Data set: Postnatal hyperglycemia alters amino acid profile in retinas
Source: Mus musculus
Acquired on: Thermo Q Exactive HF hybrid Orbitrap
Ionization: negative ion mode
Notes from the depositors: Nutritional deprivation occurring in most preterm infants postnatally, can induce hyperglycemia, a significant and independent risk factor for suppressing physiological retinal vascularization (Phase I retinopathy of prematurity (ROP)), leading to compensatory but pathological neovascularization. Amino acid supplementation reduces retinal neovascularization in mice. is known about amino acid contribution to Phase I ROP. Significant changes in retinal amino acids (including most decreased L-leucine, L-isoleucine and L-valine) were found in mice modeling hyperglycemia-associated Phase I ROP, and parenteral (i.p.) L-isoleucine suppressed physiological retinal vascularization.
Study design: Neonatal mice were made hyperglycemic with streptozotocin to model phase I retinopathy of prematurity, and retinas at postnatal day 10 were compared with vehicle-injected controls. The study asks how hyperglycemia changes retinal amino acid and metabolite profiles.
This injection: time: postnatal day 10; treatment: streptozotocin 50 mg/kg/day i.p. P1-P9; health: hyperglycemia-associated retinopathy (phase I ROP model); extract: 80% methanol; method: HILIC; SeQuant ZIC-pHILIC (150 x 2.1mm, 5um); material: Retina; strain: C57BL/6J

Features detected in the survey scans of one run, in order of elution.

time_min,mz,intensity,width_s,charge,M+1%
1.39,150.0662,3.8e5,171,-,-
1.39,122.0348,3.3e5,133,-,-
1.39,124.0504,2.7e5,177,-,-
1.39,138.0661,2.5e5,177,-,-
1.39,189.0772,2.0e5,135,-,-
1.39,107.0240,1.8e5,18,-,-
1.41,82.0399,5.6e5,172,1,3
1.49,132.0555,1.1e6,178,-,-
1.49,120.0555,4.9e5,146,-,-
1.49,148.0505,4.7e5,135,-,-
1.49,130.0399,4.0e5,97,-,-
1.49,159.0665,3.8e5,133,-,-
1.49,147.0665,3.3e5,138,-,-
1.49,105.0447,3.3e5,146,-,-
1.49,123.0552,3.1e5,177,-,-
1.49,118.0399,3.0e5,135,-,-
1.49,177.0772,2.6e5,133,-,-
1.49,81.0446,2.2e5,171,-,-
1.56,188.9384,1.8e5,131,-,-
1.79,111.0552,2.1e5,168,-,-
2.19,172.9569,2.1e5,128,-,-
2.37,834.5307,2.9e5,14,1,47
2.39,885.5513,2.9e5,16,1,55
2.46,165.0398,3.3e5,14,-,-
2.46,239.0591,3.0e5,17,-,-
2.46,790.5408,2.3e5,17,1,50
2.48,106.0398,1.2e7,164,1,5
2.48,339.1995,1.3e6,16,1,20
2.48,145.0508,9.7e5,146,1,7
2.48,163.0614,7.5e5,135,-,-
2.48,186.0776,4.0e5,138,1,9
2.48,820.5724,3.0e5,26,1,57
2.48,794.5565,2.9e5,31,1,40
2.48,175.0615,2.6e5,135,-,-
2.48,149.0457,2.2e5,135,-,-
2.48,173.0823,1.9e5,157,-,-
2.48,190.0725,1.9e5,97,1,12
2.48,172.0619,1.9e5,72,1,9
2.48,90.0086,1.8e5,32,-,-
2.48,198.0776,1.7e5,98,1,11
2.52,311.1684,4.2e6,16,1,17
2.52,107.0351,4.1e6,164,1,4
2.52,325.1840,2.2e6,16,1,19
2.52,131.0351,6.4e5,133,1,5
2.52,157.0509,3.8e5,98,1,8
2.52,171.0666,3.6e5,135,-,-
2.52,134.0348,2.8e5,152,1,7
2.55,297.1526,2.4e6,16,1,15
2.55,283.2639,1.2e6,20,1,18
2.55,327.2326,8.2e5,17,1,21
2.58,303.2326,6.2e5,18,1,19
2.60,281.2483,7.3e5,18,1,18
2.60,279.2327,2.6e5,17,1,21
2.63,255.2326,2.3e6,18,1,16
2.63,374.2447,4.4e5,17,1,20
2.63,305.1755,2.9e5,13,1,20
2.63,329.0467,1.7e5,17,-,-
2.66,326.3062,4.1e5,18,1,17
2.66,227.2011,3.8e5,15,1,13
2.66,253.2169,2.6e5,15,1,17
2.68,257.1755,6.2e5,13,1,13
2.68,221.1541,2.6e5,13,1,14
2.68,223.1697,2.5e5,13,1,14
2.71,293.1756,5.0e6,13,1,17
2.71,236.1049,2.7e5,13,1,16
2.73,199.1695,8.4e5,13,1,10
2.73,299.2013,7.5e5,14,1,22
2.73,385.1656,3.1e5,16,1,24
2.73,265.1079,2.4e5,16,1,15
2.73,309.1705,2.0e5,13,1,19
2.73,185.1538,1.8e5,12,-,-
2.81,171.1380,8.7e5,12,1,9
2.83,524.2784,1.7e5,17,1,27
2.86,157.1223,2.3e6,11,1,7
2.89,165.0398,3.9e5,11,-,-
2.89,227.1217,3.4e5,12,1,12
2.92,173.0241,4.8e5,10,1,3
2.92,185.1108,1.7e5,12,1,10
2.97,228.0694,4.0e5,9,1,10
3.00,143.1066,4.6e5,15,1,6
3.00,182.0085,2.5e5,12,1,7
3.13,151.0390,8.5e5,11,1,7
3.16,199.0756,1.5e6,14,1,12
3.16,164.9770,4.7e5,9,1,4
3.16,129.0909,3.1e5,8,1,5
3.18,159.1016,1.9e5,8,1,8
3.25,207.0113,1.7e5,8,-,-
3.27,112.9628,3.1e6,4,1,4
3.27,219.9891,2.2e5,7,-,-
3.27,129.0545,1.7e5,7,-,-
3.29,113.0052,4.0e6,6,-,-
3.29,115.0751,6.4e5,6,-,-
3.29,236.0921,4.2e5,6,-,-
3.29,146.0236,4.0e5,15,-,-
3.29,237.1239,2.4e5,11,-,-
3.29,206.0814,2.4e5,6,-,-
3.29,202.1076,2.3e5,7,-,-
3.32,112.9189,5.0e5,15,-,-
3.32,113.0701,2.6e5,9,-,-
3.32,90.0086,2.2e5,10,-,-
